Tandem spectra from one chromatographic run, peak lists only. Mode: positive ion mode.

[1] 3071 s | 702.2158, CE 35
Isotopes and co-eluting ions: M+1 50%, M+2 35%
341.1039	22
355.0915	36
370.8987	55
428.9958	100
444.9794	94
503.3085	52
665.9448	42
666.8175	57
683.4782	24
684.4145	21

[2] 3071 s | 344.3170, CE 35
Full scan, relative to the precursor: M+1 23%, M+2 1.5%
106.0915	100
326.3390	29

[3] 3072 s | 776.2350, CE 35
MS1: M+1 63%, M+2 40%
281.1651	79
355.0811	22
371.0096	31
429.1098	44
445.0281	31
503.0150	67
548.2199	22
740.4885	100
757.6777	23
759.4018	54

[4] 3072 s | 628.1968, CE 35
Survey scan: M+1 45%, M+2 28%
356.2926	27
370.8936	29
371.9932	42
429.1647	100
547.2587	24
554.3000	56
565.0113	26
593.1298	31
610.2214	24
611.2021	56

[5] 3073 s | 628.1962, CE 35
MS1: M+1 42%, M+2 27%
207.0371	20
223.0574	35
355.1797	27
370.9809	100
429.2104	6
444.9129	41
591.8339	7
592.7039	35
609.2408	6
610.1786	10

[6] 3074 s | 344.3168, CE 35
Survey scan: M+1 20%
283.3120	100
326.3858	26

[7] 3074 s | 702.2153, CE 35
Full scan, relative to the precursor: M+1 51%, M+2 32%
281.1416	21
341.1482	23
355.1623	31
371.0520	57
429.0441	100
444.9672	86
503.2109	87
666.2779	51
684.5737	23
685.2960	24

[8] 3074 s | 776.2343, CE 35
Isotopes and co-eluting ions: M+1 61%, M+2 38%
281.1563	100
341.1035	25
355.1719	45
371.1439	52
428.9155	35
445.1030	28
502.9109	91
739.7738	30
740.5779	63
759.5491	60

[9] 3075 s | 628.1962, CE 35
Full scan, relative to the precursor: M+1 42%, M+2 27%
355.2548	21
370.9863	40
371.9905	50
429.1918	100
430.1274	25
547.4613	27
554.2604	97
593.5535	48
610.5609	28
611.2418	39

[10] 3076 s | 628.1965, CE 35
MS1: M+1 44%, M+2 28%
207.0373	18
223.0950	35
240.8272	5
355.0647	28
371.0061	100
444.9577	34
591.8506	5
592.7102	32
609.4454	9
610.4378	6

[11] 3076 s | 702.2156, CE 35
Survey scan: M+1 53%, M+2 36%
223.1276	15
340.9986	13
355.2004	26
371.0108	34
428.9936	73
444.9306	63
503.2049	100
666.6049	32
683.5408	12
685.2679	18

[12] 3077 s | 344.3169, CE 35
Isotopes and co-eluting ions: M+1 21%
106.1062	94
283.3315	100
326.3809	29

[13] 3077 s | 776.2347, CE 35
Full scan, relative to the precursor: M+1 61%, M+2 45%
281.1527	100
341.0710	40
355.1685	39
371.0312	40
428.9443	65
445.0156	47
502.9435	88
739.9467	38
740.6121	78
759.4417	80

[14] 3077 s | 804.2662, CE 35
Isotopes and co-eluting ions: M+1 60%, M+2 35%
281.1817	100
341.0710	47
355.0167	46
371.0609	52
428.9542	56
444.9852	41
502.9399	66
740.4294	55
785.1702	24
786.7184	19

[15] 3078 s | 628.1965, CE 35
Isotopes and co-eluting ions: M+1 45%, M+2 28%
191.0041	6
207.1540	19
223.0855	34
355.1411	26
370.9630	100
429.2270	7
444.9371	38
592.6159	34
609.3583	7
610.1476	8

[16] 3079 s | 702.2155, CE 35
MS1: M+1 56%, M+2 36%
281.0723	12
341.0940	11
355.0983	15
371.0408	32
428.9694	54
444.8846	48
503.2587	100
666.5759	45
684.0534	11
685.1354	16

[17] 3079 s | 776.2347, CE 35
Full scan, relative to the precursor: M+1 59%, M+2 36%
281.1942	100
355.1629	43
371.0363	51
429.0169	67
445.0069	34
502.8303	86
518.7308	24
740.0137	45
740.6768	67
759.4518	59

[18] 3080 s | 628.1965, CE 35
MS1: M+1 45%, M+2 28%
354.9197	29
356.1505	39
371.0359	51
371.9711	59
429.2456	80
446.0342	32
554.3610	89
565.2826	25
593.9171	58
611.1717	100

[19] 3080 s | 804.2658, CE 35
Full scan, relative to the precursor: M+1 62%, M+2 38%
267.2066	22
281.0076	100
296.9952	21
341.0703	22
355.1194	29
370.9684	36
429.0019	47
502.9633	59
740.2560	23
786.2562	41

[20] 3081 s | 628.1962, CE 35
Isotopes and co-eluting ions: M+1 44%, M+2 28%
207.0647	17
223.0833	39
297.0485	6
355.0797	27
370.9899	100
374.2795	5
429.1218	6
445.0222	40
592.6142	35
609.4892	10

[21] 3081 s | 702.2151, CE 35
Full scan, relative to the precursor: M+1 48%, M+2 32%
296.9548	11
355.1255	19
371.0417	29
428.9760	52
445.0750	39
503.2885	100
666.3424	19
666.9745	18
684.5304	12
685.2309	15

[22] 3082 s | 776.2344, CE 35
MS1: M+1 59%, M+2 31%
281.0642	73
341.1339	20
355.2246	22
370.8491	40
429.1100	48
444.8439	24
502.8479	100
739.8134	32
740.5760	58
759.3136	69

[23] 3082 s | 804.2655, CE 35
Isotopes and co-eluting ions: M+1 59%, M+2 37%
267.1349	24
281.0898	100
341.0348	28
355.1603	33
371.0549	27
429.0751	45
444.9035	51
503.0141	71
740.4039	57
785.6761	32

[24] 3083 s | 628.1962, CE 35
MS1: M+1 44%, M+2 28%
223.1114	39
371.2552	75
371.9758	100
429.1265	89
446.0040	41
554.4661	66
565.3501	54
593.6512	58
610.5341	90
611.3637	56

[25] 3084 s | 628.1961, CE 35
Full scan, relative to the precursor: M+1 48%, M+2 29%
191.0553	5
207.1514	18
223.0752	37
355.1027	30
371.0148	100
444.9508	37
591.8404	6
592.7696	30
608.6700	6
610.1584	6

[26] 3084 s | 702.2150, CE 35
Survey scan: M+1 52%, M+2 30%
266.9795	11
281.0118	12
341.0983	11
355.1470	23
371.0020	33
428.9373	70
445.0784	52
503.1462	100
666.5738	47
685.2088	15

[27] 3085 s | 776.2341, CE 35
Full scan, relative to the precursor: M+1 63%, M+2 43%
281.1564	79
341.1744	32
355.0168	50
371.0483	52
428.9783	92
444.8101	48
502.9970	100
739.7086	36
740.6368	85
759.4152	76

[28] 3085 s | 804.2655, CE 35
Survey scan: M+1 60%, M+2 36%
267.0924	29
281.1121	100
341.1276	25
355.0472	29
371.0043	46
429.0535	62
444.9047	61
503.0153	58
740.1301	42
786.0655	40

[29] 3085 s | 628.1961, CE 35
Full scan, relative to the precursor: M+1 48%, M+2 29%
223.0655	40
356.1148	54
371.0882	78
372.0533	60
429.1252	57
446.0211	64
565.3766	39
593.5854	100
610.5436	85
611.3740	55

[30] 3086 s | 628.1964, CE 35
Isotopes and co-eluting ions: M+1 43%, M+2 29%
191.0978	5
207.1135	19
223.1756	38
355.0503	28
370.9869	100
444.8831	41
591.7867	6
592.7017	32
609.0876	10
610.2492	11

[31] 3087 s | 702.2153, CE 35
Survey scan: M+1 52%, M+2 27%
281.1284	17
341.1387	19
355.1360	28
371.0373	40
429.0510	77
444.9145	63
503.2142	100
666.5838	50
683.5721	16
685.1876	21

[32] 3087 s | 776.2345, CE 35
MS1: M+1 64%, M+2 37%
281.1530	74
341.1300	28
355.1780	45
371.0127	37
429.0214	55
444.8795	37
502.7748	80
739.5914	18
740.6141	100
759.5986	49

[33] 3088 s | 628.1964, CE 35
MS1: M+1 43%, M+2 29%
223.0671	24
356.2145	41
371.0731	71
372.0753	100
429.2093	68
445.1198	26
446.0907	35
593.4146	74
610.3740	48
611.2401	94

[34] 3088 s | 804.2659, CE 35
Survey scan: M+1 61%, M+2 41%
281.1467	100
341.1084	35
354.9808	13
370.8814	44
429.0659	56
444.8896	38
502.8971	81
740.3170	39
785.1296	12
785.9984	15

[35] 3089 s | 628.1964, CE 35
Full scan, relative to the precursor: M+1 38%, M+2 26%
207.1176	18
223.1406	36
355.1255	30
370.9753	100
374.3414	5
445.0226	34
592.0447	9
592.7688	32
609.3459	8
610.2943	8

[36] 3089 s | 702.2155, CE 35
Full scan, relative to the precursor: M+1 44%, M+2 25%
281.1604	19
341.1256	20
355.0405	25
370.9734	51
428.9620	100
444.8917	81
503.1412	95
666.5353	54
683.9943	16
685.1447	27

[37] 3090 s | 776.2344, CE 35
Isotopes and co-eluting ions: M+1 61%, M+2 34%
281.1618	76
341.1535	27
355.1194	43
371.1562	55
429.1003	54
444.9074	42
502.8865	100
740.2115	83
740.9453	27
759.3450	92

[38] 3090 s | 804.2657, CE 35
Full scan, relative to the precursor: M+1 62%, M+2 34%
281.1533	100
297.0187	18
341.0407	31
355.2696	32
371.0709	50
429.0924	52
445.0182	39
502.8654	96
740.7579	25
785.8347	38

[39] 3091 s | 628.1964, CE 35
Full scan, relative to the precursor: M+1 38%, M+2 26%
207.0758	25
223.0343	24
356.1796	31
370.9879	39
372.0726	77
429.1193	94
445.9783	52
565.2523	30
593.5803	32
611.0579	100

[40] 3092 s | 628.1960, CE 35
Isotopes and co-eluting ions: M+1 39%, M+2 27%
207.1261	19
223.0599	36
355.0997	30
371.0604	100
444.9963	41
592.0500	9
592.7254	28
609.1384	6
609.8074	5
610.4488	7

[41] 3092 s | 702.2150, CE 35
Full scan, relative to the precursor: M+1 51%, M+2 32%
281.0687	21
341.1895	24
355.0847	33
371.0361	48
428.9838	99
444.9269	100
503.1904	83
666.5640	61
683.8303	19
685.1972	21

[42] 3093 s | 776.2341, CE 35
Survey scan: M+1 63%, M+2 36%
281.2047	100
341.1272	28
355.1147	43
370.9959	52
429.0204	58
503.1236	79
740.2465	46
740.8712	50
758.5916	24
759.4224	71

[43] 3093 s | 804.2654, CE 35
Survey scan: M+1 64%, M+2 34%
281.0819	100
341.1292	29
355.1689	31
371.0084	66
429.0195	70
445.1188	34
502.9770	91
518.8936	19
740.2722	33
785.4088	17

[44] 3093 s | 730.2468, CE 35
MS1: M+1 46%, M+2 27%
267.0862	18
281.0416	19
296.9020	21
341.0806	30
355.0893	24
371.1053	36
429.1102	100
445.0508	59
666.7731	20
711.5974	18

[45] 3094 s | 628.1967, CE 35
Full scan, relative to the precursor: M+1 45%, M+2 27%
207.0543	18
223.0766	35
355.0220	28
370.9833	100
429.0809	7
444.9410	38
535.1868	6
592.7173	33
609.2261	6
610.2870	8

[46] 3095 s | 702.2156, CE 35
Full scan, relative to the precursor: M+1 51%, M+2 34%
281.1329	17
341.0948	19
355.1235	36
371.0067	49
429.0322	91
444.9400	87
503.3729	100
666.5895	76
684.3940	15
685.1441	24

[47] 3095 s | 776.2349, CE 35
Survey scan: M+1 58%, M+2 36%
281.1092	100
341.1744	38
370.9160	57
429.0549	56
445.0190	43
502.8411	85
548.2465	32
740.0845	64
740.7634	57
759.6298	46

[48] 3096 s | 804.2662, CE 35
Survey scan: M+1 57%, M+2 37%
281.0953	100
341.0366	43
355.0468	30
370.9127	52
429.2677	46
444.7915	23
502.3580	19
503.0115	59
740.2918	49
785.8705	19

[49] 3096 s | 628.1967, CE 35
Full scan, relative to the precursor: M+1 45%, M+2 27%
223.1034	28
356.2211	49
371.0869	78
372.0594	55
429.2445	87
446.0320	34
583.5329	31
593.4246	85
610.3305	56
611.1883	100

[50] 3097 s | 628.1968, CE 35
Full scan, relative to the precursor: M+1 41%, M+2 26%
207.0831	18
223.0666	36
240.7769	6
355.0461	28
370.9792	100
444.9313	41
591.8278	6
592.7144	33
609.2004	10
610.2343	10

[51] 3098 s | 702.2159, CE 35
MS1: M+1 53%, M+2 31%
281.1758	18
341.1426	21
355.1512	32
370.9280	48
429.0739	98
444.9966	83
503.2550	100
666.1600	17
666.7696	45
685.0777	47

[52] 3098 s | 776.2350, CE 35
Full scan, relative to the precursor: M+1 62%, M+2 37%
281.1187	89
355.0577	24
370.8397	46
428.9739	52
445.0161	35
502.8358	100
739.6204	31
740.6131	67
758.8380	30
759.6030	72

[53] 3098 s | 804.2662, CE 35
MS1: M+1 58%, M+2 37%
266.9892	23
281.1422	100
341.1426	45
355.0828	38
371.0611	46
429.1146	62
444.9651	39
502.9302	70
518.7562	28
740.7177	32

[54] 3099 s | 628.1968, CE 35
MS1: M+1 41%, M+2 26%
356.1217	53
370.9722	64
371.9331	93
429.2029	100
445.8694	62
565.4009	52
583.3536	44
593.4152	88
610.4434	78
611.3130	97

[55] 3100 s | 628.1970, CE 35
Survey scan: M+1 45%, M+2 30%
207.0469	17
223.0781	34
355.1265	29
370.9755	100
388.8481	5
429.0546	5
444.9740	37
592.6204	40
609.4232	6
610.2650	8

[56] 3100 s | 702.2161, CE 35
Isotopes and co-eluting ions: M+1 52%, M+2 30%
341.0297	21
355.0627	29
371.1021	42
429.0615	83
444.9463	84
503.1404	100
666.0944	22
666.6998	51
684.4227	24
685.3226	36

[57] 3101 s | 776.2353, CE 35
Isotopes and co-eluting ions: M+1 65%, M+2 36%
266.9748	25
281.0903	70
354.9802	48
370.9250	55
429.0272	71
445.0303	44
502.8467	100
740.2197	57
757.7960	24
759.3984	52

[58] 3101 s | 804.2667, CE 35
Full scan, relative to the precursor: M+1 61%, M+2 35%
281.0454	90
341.0477	20
355.1433	44
371.0087	67
429.0092	65
444.8705	32
502.9138	100
518.9047	20
740.4360	44
785.5062	22

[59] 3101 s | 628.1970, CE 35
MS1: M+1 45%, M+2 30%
371.0732	32
371.8807	67
415.2265	30
429.2182	44
446.0511	32
554.2518	46
565.2090	40
593.6080	44
610.5352	51
611.4588	100

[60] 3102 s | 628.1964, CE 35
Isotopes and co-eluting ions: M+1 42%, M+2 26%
207.0893	18
223.0571	35
355.1718	29
370.9753	100
444.9348	40
535.1547	5
592.0037	11
592.7301	32
608.8776	7
610.2284	8

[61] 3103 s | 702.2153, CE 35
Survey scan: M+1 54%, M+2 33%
341.1754	19
355.1943	23
371.0118	37
428.9655	75
445.0101	55
503.2220	100
666.0569	25
666.8615	22
683.4136	17
685.2107	38

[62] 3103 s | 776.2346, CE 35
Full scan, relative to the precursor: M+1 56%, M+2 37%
281.1617	97
341.1328	31
355.1440	37
371.0587	38
428.9788	62
502.9462	100
518.8403	30
740.0859	69
740.7967	66
759.5347	45

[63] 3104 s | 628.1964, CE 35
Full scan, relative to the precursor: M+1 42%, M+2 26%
371.1101	86
372.0655	75
415.1804	57
429.2751	56
446.0740	61
554.3887	93
565.1979	40
593.6025	45
610.5063	45
611.3555	100

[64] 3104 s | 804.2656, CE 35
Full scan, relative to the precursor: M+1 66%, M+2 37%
281.1810	92
341.0778	45
355.1260	56
370.8593	79
429.0829	58
444.8999	50
502.8945	100
518.7856	29
740.0552	43
740.8318	37

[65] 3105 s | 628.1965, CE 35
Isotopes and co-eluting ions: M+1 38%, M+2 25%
191.1286	5
207.1509	17
223.0519	33
296.9659	5
355.0944	27
370.9371	100
444.9894	38
592.7010	36
608.7744	7
610.2386	9

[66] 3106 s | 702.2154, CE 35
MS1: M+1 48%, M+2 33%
341.0983	10
355.0497	17
370.9469	24
429.0378	47
444.9338	47
503.1846	100
665.9772	12
666.6201	31
684.4342	14
685.3174	28

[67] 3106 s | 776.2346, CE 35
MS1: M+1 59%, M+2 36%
281.0741	65
341.0284	22
355.1177	25
370.9448	42
429.1279	64
445.1211	32
502.8906	100
740.1198	35
740.7772	44
759.5137	58

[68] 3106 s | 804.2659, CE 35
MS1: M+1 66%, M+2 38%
267.1816	25
281.0308	100
340.9979	19
355.2209	26
371.0150	63
429.0627	57
445.0439	56
502.9564	64
740.0457	16
785.4103	16

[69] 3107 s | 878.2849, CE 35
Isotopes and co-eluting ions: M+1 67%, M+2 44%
281.0148	48
341.0026	22
355.1987	100
371.0724	44
429.0242	25
445.1713	32
503.0397	22
814.5319	52
859.6540	26
861.3235	20

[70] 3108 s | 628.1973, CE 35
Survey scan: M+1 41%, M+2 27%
207.1589	17
223.0587	36
355.0975	28
370.9557	100
374.2715	8
444.9495	38
591.8792	8
592.7081	35
609.1428	10
610.0956	10

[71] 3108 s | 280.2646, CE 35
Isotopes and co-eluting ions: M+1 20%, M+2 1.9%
135.1241	3
149.1747	4
165.1821	5
170.0942	3
189.2394	3
245.2094	52
263.2499	100
265.1894	15

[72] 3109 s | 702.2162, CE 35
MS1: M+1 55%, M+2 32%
341.1708	12
355.0933	15
370.9858	24
429.0392	48
444.9999	35
503.2378	100
666.4960	32
683.6131	8
684.4940	13
685.2825	27

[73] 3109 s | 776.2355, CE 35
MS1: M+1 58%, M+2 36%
281.0704	80
341.0890	35
355.0665	40
371.0638	47
429.0726	63
444.7830	45
503.0001	83
739.9092	34
740.6406	100
759.5610	44

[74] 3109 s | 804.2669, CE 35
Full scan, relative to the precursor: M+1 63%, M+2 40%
281.0247	95
341.1456	32
355.0934	38
370.9699	55
428.9493	49
444.9572	41
502.8945	100
740.3196	39
785.0895	22
786.1059	24

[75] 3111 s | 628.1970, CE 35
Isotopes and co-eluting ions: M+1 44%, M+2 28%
207.1299	18
223.1177	36
355.0820	27
370.9741	100
374.2490	5
388.6683	5
445.0004	40
592.6389	36
609.1249	9
610.1224	11

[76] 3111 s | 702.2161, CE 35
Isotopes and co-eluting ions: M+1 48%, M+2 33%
223.1718	8
281.2050	11
341.0767	9
355.1509	13
370.9818	17
428.9800	44
444.9894	31
503.2898	100
666.5800	29
685.2979	25

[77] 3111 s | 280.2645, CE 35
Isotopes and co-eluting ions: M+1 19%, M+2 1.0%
149.1263	3
165.1268	4
245.2346	52
263.2778	100
265.1446	14

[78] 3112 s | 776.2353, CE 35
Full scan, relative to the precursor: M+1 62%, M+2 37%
281.1875	82
355.0975	34
371.1146	28
428.8881	48
444.8544	31
502.7965	100
518.8989	21
740.6038	80
758.8683	32
759.6085	48

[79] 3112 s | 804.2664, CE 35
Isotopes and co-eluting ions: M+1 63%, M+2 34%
249.0666	21
281.1533	100
341.0657	23
355.0738	26
371.0564	51
429.1315	72
445.0756	53
502.8267	96
740.4913	59
785.4709	22

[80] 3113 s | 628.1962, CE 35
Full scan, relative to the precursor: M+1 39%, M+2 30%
207.1780	19
223.0877	39
355.1889	27
370.9890	100
374.2892	5
444.9572	41
591.9655	7
592.7092	33
609.2603	7
610.1927	12

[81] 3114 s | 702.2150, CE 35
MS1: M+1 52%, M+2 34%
281.2034	16
341.1400	13
355.1194	28
371.1194	36
429.0806	78
445.0876	42
503.2590	100
666.4916	54
683.6407	22
685.0659	28

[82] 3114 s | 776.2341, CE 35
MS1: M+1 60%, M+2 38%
281.1713	85
355.1028	38
371.0045	36
429.1013	61
445.1108	33
502.8522	100
739.8953	42
740.6050	71
758.9200	30
759.5535	65

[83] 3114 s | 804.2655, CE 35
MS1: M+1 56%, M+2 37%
281.1667	100
341.2103	23
355.0868	33
371.1359	28
429.1139	42
444.9802	36
502.3308	16
502.9509	49
740.2773	36
785.4863	18

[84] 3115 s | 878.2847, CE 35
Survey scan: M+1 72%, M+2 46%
267.0958	35
281.0854	37
325.1390	27
341.1271	26
355.0519	100
371.1567	44
429.1083	29
444.8989	37
502.9476	23
813.7650	26

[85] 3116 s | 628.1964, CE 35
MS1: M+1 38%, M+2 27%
207.0894	20
223.1019	39
240.7664	5
355.1657	29
371.0079	100
374.2567	5
444.8860	41
592.7927	31
609.1561	10
610.1628	12

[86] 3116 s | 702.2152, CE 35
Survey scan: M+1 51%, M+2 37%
341.1401	19
355.0358	31
370.9552	39
429.0933	96
445.0032	100
503.1727	67
665.7437	17
666.5631	44
684.1616	20
685.1906	26

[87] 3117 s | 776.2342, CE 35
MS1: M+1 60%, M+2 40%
267.1098	21
281.2174	81
341.0668	23
355.0709	37
370.8904	39
429.1046	43
444.9712	48
502.8698	100
740.4588	61
759.4582	58

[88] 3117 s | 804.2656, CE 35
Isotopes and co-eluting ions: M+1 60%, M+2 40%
281.0893	100
296.9137	19
341.0643	46
355.2121	48
371.0653	63
429.0297	62
444.9833	46
502.8973	96
518.7557	20
740.4518	48

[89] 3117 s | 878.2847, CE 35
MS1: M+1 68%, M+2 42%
267.0638	21
281.2169	27
355.1934	100
370.9492	27
429.0012	29
444.9589	30
502.9048	20
814.1147	22
814.8187	16
859.3749	21

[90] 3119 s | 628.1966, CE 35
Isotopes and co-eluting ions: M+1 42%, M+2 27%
191.0926	5
207.1576	18
223.0763	34
355.0781	28
370.9534	100
374.1771	5
444.9656	31
592.6621	37
609.2543	11
610.3464	6

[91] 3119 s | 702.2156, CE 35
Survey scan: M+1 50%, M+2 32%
281.1691	19
341.1754	21
355.1369	33
370.9043	54
429.1288	100
445.0079	83
503.2010	41
665.9890	30
666.7256	50
684.9814	32

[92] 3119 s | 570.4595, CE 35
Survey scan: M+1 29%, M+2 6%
371.1907	100
553.1005	28

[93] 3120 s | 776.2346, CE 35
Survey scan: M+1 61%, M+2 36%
281.1874	100
355.0560	44
371.0256	35
429.0462	59
445.1088	31
502.9454	89
739.8746	54
740.6046	56
758.5428	32
759.5112	46

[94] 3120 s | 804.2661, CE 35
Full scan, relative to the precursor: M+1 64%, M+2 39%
267.1209	19
281.1946	95
341.0426	31
355.0593	45
371.0670	35
429.0891	60
445.0655	22
502.9109	100
518.8686	17
740.3411	49

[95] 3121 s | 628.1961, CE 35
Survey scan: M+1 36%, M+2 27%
207.1786	20
223.1440	36
355.1639	28
370.9483	100
444.9421	36
535.1795	6
592.1859	10
592.7903	30
609.4068	11
610.3261	7

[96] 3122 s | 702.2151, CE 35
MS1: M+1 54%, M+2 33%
281.1410	19
341.1605	20
355.1171	37
371.0020	48
429.1467	96
444.8855	100
665.8599	24
666.7512	50
683.5646	24
685.1811	17

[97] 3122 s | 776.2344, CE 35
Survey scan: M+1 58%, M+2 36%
281.1666	100
355.1762	24
370.9814	48
429.0798	54
444.9422	40
502.3296	22
503.0647	73
740.3290	59
758.8655	22
759.5666	44

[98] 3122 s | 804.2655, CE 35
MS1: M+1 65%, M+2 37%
267.1035	18
281.1374	100
341.1291	34
355.0808	32
371.1227	33
428.8984	46
445.0187	42
502.9154	74
518.6502	16
740.3531	34

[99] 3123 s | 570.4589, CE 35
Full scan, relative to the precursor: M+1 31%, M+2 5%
371.2212	100
552.2911	3
553.1924	31

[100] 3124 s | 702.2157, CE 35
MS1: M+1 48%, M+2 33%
223.1958	13
281.0648	19
297.0538	17
355.1178	29
371.0155	51
429.0438	91
444.9254	100
665.7485	12
666.5687	69
685.2397	13

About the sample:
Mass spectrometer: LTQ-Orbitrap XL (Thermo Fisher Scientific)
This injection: a blank or control run
Data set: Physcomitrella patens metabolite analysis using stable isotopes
